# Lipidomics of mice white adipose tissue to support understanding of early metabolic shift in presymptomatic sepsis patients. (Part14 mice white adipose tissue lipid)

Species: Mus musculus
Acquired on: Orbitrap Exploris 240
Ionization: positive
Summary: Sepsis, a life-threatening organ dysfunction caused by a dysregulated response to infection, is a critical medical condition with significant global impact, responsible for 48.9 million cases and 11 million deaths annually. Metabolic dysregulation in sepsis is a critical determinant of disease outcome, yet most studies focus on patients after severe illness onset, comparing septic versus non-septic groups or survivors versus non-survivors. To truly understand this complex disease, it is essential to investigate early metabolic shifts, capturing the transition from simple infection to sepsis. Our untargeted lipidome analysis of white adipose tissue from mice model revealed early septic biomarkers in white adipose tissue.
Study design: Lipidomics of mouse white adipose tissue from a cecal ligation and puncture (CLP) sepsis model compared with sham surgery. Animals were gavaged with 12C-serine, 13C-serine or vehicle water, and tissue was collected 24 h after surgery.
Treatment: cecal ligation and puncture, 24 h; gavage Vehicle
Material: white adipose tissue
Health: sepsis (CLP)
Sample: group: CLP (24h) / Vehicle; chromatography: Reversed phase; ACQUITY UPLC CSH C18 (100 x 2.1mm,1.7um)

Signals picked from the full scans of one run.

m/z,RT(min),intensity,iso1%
930.847,18.25,1.6e7,65
1155.098,18.25,1.5e7,80
928.832,18.25,1.4e7,61
956.863,18.25,1.2e7,60
896.770,18.25,1.2e7,61
1331.250,18.25,1.2e7,103
848.770,18.25,1.1e7,55
1125.052,18.27,8.4e7,82
1181.114,18.27,1.8e7,85
1151.067,18.28,1.2e7,89
1127.067,18.42,3.3e7,81
1101.052,18.42,2.0e7,75
1183.130,18.42,1.0e7,81
1153.083,18.43,1.8e7,80
900.801,18.75,1.6e7,60
902.816,18.75,1.6e7,56
874.786,18.75,1.4e7,61
876.800,18.75,1.2e7,53
